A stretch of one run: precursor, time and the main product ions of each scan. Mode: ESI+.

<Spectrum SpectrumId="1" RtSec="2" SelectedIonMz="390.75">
<mz>112.46 148.90 166.64 259.39 260.43 278.67</mz>
<intensity>0.07 1.00 0.65 0.04 0.19 0.74</intensity>
</Spectrum>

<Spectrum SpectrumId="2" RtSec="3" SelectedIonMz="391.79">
<mz>111.79 112.60 148.89 150.02 166.61 167.62 258.66 260.37 277.90 278.68 279.78</mz>
<intensity>0.03 0.07 1.00 0.05 0.39 0.03 0.03 0.30 0.05 0.90 0.03</intensity>
</Spectrum>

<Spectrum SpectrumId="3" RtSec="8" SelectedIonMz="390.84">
<mz>112.55 148.88 149.63 166.63 260.34 278.64</mz>
<intensity>0.04 1.00 0.02 0.58 0.18 0.67</intensity>
</Spectrum>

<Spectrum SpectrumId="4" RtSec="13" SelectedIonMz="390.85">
<mz>112.52 148.87 166.67 259.74 260.39 278.62</mz>
<intensity>0.06 1.00 0.48 0.03 0.20 0.72</intensity>
</Spectrum>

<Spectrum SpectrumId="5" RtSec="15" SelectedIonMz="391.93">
<mz>112.47 148.85 149.94 166.70 167.75 259.34 260.35 278.63 279.73</mz>
<intensity>0.05 0.95 0.08 0.40 0.03 0.06 0.47 1.00 0.08</intensity>
</Spectrum>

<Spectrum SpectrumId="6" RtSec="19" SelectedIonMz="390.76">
<mz>112.49 148.88 166.65 259.27 260.34 278.62</mz>
<intensity>0.03 1.00 0.44 0.03 0.22 0.69</intensity>
</Spectrum>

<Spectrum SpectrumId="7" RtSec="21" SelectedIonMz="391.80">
<mz>112.46 148.85 149.89 166.65 259.77 260.55 278.62</mz>
<intensity>0.05 1.00 0.03 0.44 0.20 0.16 0.91</intensity>
</Spectrum>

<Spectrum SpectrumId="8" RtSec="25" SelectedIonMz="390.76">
<mz>112.45 148.86 165.96 166.64 259.81 260.44 278.62</mz>
<intensity>0.05 1.00 0.03 0.49 0.07 0.22 0.78</intensity>
</Spectrum>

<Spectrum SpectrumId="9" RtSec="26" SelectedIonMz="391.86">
<mz>112.54 148.86 149.99 166.68 167.69 257.90 259.77 260.58 261.45 278.62 279.64</mz>
<intensity>0.03 1.00 0.03 0.42 0.05 0.04 0.14 0.17 0.02 0.94 0.03</intensity>
</Spectrum>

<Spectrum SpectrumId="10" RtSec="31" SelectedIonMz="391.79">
<mz>110.78 112.54 148.87 149.92 166.57 259.10 260.32 277.93 278.66</mz>
<intensity>0.02 0.07 0.91 0.04 0.46 0.03 0.42 0.08 1.00</intensity>
</Spectrum>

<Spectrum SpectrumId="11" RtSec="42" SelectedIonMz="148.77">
<mz>106.82 130.74 131.66 148.90</mz>
<intensity>0.06 0.13 0.04 1.00</intensity>
</Spectrum>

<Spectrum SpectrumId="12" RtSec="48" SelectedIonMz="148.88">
<mz>74.48 92.08 95.09 120.69 130.65 147.19 148.95</mz>
<intensity>0.14 0.03 0.10 0.27 0.06 0.17 1.00</intensity>
</Spectrum>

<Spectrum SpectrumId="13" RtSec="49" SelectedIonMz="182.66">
<mz>126.64 154.62 164.62 182.71</mz>
<intensity>0.15 1.00 0.08 0.11</intensity>
</Spectrum>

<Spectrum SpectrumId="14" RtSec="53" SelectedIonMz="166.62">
<mz>104.75 122.76 125.01 133.78 138.73 147.86 149.03 166.75</mz>
<intensity>1.00 0.65 0.13 0.03 0.33 0.04 0.08 0.09</intensity>
</Spectrum>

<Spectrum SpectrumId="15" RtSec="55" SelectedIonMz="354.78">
<mz>238.82 267.11 284.62 354.69</mz>
<intensity>0.06 0.18 0.25 1.00</intensity>
</Spectrum>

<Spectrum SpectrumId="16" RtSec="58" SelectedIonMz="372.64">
<mz>128.58 259.21 354.75 355.75 356.76</mz>
<intensity>0.06 0.02 0.13 1.00 0.64</intensity>
</Spectrum>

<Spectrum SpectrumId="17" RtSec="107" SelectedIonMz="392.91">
<mz>112.23 113.53 148.88 149.95 165.74 166.65 167.66 258.99 259.71 260.83 261.66 262.78 277.23 278.15 278.99 279.80 280.84</mz>
<intensity>0.11 0.12 0.80 0.64 0.04 0.47 0.21 0.15 0.13 0.69 0.25 0.03 0.02 0.26 0.54 1.00 0.09</intensity>
</Spectrum>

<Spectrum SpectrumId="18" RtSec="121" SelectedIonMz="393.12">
<mz>148.84 149.90 150.71 165.20 166.62 167.72 259.42 260.27 261.14 261.78 278.75 279.78 280.77</mz>
<intensity>1.00 0.36 0.17 0.05 0.82 0.16 0.10 0.23 0.11 0.37 0.33 0.79 0.42</intensity>
</Spectrum>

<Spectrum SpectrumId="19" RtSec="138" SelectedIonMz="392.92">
<mz>112.49 148.85 149.86 166.63 167.57 258.20 260.23 261.42 262.68 278.75 279.66 280.69 315.91 348.69 374.20</mz>
<intensity>0.04 1.00 0.53 0.44 0.13 0.05 0.28 0.39 0.07 0.53 0.93 0.05 0.04 0.04 0.04</intensity>
</Spectrum>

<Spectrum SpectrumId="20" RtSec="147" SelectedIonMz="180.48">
<mz>85.72 104.57 122.78 135.46 147.66 148.45 149.55 152.57 162.71 165.53 166.39 171.90 180.87</mz>
<intensity>0.11 0.07 0.12 0.05 0.14 0.29 0.13 0.08 1.00 0.04 0.26 0.14 0.10</intensity>
</Spectrum>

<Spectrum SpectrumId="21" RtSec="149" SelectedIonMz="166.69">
<mz>80.59 104.66 120.96 122.74 124.73 134.64 138.64 140.68 148.73 149.79 150.97 152.35 166.85</mz>
<intensity>0.08 0.30 0.15 0.07 0.10 0.92 0.11 0.06 1.00 0.03 0.20 1.00 0.48</intensity>
</Spectrum>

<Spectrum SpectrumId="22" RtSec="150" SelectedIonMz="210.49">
<mz>96.68 104.99 107.11 124.46 125.31 148.71 164.77 165.58 177.55 178.41 181.06 183.36 192.78 195.43 208.43</mz>
<intensity>0.11 0.12 0.06 0.06 0.14 1.00 0.27 0.13 0.45 0.06 0.15 0.06 0.64 0.27 0.09</intensity>
</Spectrum>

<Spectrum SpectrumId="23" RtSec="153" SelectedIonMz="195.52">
<mz>82.30 94.86 119.90 131.77 134.96 138.73 148.94 149.58 150.66 161.66 162.77 163.71 166.76 176.62 180.64 181.52 195.84</mz>
<intensity>0.04 0.12 0.06 0.14 0.07 0.04 0.10 0.03 0.05 0.03 0.80 0.88 0.07 0.10 1.00 0.40 0.28</intensity>
</Spectrum>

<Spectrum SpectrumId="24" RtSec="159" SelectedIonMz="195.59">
<mz>116.60 132.39 136.86 149.59 150.80 161.59 162.60 163.59 166.68 167.91 173.30 176.69 177.35 178.84 180.37 181.38 195.65</mz>
<intensity>0.04 0.05 0.06 0.06 0.06 0.03 0.25 1.00 0.08 0.05 0.05 0.02 0.04 0.09 0.35 0.45 0.13</intensity>
</Spectrum>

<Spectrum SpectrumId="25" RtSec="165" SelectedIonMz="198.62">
<mz>110.05 120.95 137.36 152.91 154.69 155.54 162.46 166.69 178.98 179.59 180.77 183.49 184.64 198.98</mz>
<intensity>0.39 0.50 0.21 0.09 0.27 0.22 0.87 0.94 0.11 0.57 1.00 0.77 0.33 0.45</intensity>
</Spectrum>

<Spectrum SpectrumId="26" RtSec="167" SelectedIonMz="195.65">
<mz>80.81 132.79 146.03 149.03 150.64 163.49 165.80 167.72 177.85 178.95 180.42 181.40 186.98 195.48</mz>
<intensity>0.03 0.08 0.10 0.04 0.03 1.00 0.04 0.03 0.08 0.08 0.17 0.33 0.02 0.03</intensity>
</Spectrum>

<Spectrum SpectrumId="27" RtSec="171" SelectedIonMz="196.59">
<mz>80.78 106.73 112.92 160.72 162.61 163.57 164.57 165.23 168.67 178.60 181.26 182.51 186.53 196.93</mz>
<intensity>0.11 0.05 0.07 0.04 0.04 1.00 0.08 0.02 0.03 0.19 0.64 0.05 0.03 0.18</intensity>
</Spectrum>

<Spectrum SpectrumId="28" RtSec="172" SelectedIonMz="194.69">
<mz>106.78 117.38 132.85 148.65 158.75 161.54 162.72 166.85 176.69 179.63 186.45 194.74</mz>
<intensity>0.04 0.06 0.07 0.03 0.06 0.53 0.56 0.14 0.17 1.00 0.04 0.23</intensity>
</Spectrum>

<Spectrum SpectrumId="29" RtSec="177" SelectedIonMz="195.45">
<mz>101.55 106.88 130.49 132.69 148.49 153.53 161.99 162.70 163.54 176.76 177.77 179.08 180.19 181.37 195.75</mz>
<intensity>0.11 0.23 0.13 0.21 0.03 0.07 0.10 1.00 0.35 0.16 0.07 0.11 0.34 0.30 0.15</intensity>
</Spectrum>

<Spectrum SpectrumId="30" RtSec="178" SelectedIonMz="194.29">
<mz>138.78 161.65 165.64 166.98 175.20 176.64 178.89 179.50 180.49</mz>
<intensity>0.04 0.63 0.03 0.05 0.03 0.13 0.12 1.00 0.03</intensity>
</Spectrum>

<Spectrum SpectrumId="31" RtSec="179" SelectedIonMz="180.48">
<mz>104.91 105.64 117.83 120.73 122.70 134.61 144.45 147.63 148.70 149.98 150.68 160.78 162.67 165.56 175.64 180.78</mz>
<intensity>0.06 0.25 0.09 0.05 0.50 0.28 0.34 0.08 0.07 0.08 0.13 0.10 1.00 0.16 0.08 0.35</intensity>
</Spectrum>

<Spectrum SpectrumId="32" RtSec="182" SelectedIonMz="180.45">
<mz>55.58 80.48 87.61 92.76 104.44 117.82 122.58 132.46 133.21 134.57 148.40 162.77 165.60 180.79</mz>
<intensity>0.06 0.07 0.06 0.13 0.04 0.03 0.22 0.06 0.19 0.16 0.40 1.00 0.36 0.51</intensity>
</Spectrum>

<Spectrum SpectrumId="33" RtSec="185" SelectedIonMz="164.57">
<mz>58.58 82.52 102.65 108.34 118.24 120.58 128.92 131.80 132.57 133.51 134.56 136.53 142.56 149.41 150.44 162.65</mz>
<intensity>0.05 0.05 0.04 0.04 0.12 0.10 0.14 0.23 0.76 0.19 0.07 0.12 0.04 0.53 1.00 0.12</intensity>
</Spectrum>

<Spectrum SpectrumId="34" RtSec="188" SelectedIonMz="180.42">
<mz>104.99 105.82 120.68 122.82 134.89 143.92 147.54 148.74 149.37 152.65 161.98 162.67 165.43 166.47</mz>
<intensity>0.08 0.07 0.14 0.12 0.16 0.04 0.04 0.23 0.10 0.14 0.05 1.00 0.08 0.15</intensity>
</Spectrum>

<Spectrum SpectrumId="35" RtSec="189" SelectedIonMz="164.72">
<mz>72.84 89.76 93.40 104.75 107.00 118.71 120.62 131.59 132.64 133.63 134.59 135.78 136.76 147.82 149.61 150.44 152.37 164.83</mz>
<intensity>0.04 0.12 0.12 0.40 0.02 0.04 0.24 0.45 1.00 0.32 0.04 0.07 0.10 0.05 0.29 0.91 0.03 0.35</intensity>
</Spectrum>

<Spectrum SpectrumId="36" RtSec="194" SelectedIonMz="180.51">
<mz>104.60 122.65 124.67 134.68 136.56 138.09 138.80 147.40 148.73 149.62 152.63 162.67 165.68 180.90</mz>
<intensity>0.30 0.46 0.04 0.31 0.04 0.11 0.10 0.05 0.56 0.36 0.10 1.00 0.73 0.30</intensity>
</Spectrum>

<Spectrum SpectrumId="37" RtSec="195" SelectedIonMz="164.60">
<mz>104.65 105.85 107.53 117.47 118.58 120.66 122.63 131.56 132.67 133.55 134.49 145.57 146.59 149.41 150.38 164.73</mz>
<intensity>0.19 0.04 0.09 0.31 0.23 0.18 0.11 0.45 1.00 0.59 0.10 0.10 0.24 0.75 0.51 0.84</intensity>
</Spectrum>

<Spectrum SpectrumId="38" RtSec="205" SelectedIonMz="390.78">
<mz>112.44 148.84 166.65 260.31 278.05 278.67</mz>
<intensity>0.04 1.00 0.45 0.18 0.05 0.74</intensity>
</Spectrum>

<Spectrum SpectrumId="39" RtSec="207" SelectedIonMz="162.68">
<mz>54.64 88.70 106.69 116.85 118.12 118.75 129.69 130.69 131.85 142.14 144.74 146.19 147.18 148.51 162.74</mz>
<intensity>0.07 0.27 1.00 0.06 0.06 0.64 0.26 0.77 0.04 0.30 0.53 0.11 0.06 0.49 0.94</intensity>
</Spectrum>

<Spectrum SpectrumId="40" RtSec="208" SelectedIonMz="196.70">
<mz>72.75 112.77 122.61 138.98 163.60 164.73 177.28 178.53 181.43 182.51 186.44 194.63 196.96</mz>
<intensity>0.06 0.06 0.05 0.04 1.00 0.32 0.07 0.15 0.52 0.07 0.03 0.06 0.22</intensity>
</Spectrum>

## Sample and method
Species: Pseudomonas aeruginosa
Instrument: LCQ Advantage
Run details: treatment: untreated; strain: PA14
Study: Biofilm inhibitor taurolithocholic acid alters colony morphology, specialized metabolism, and virulence of Pseudomonas aeruginosa
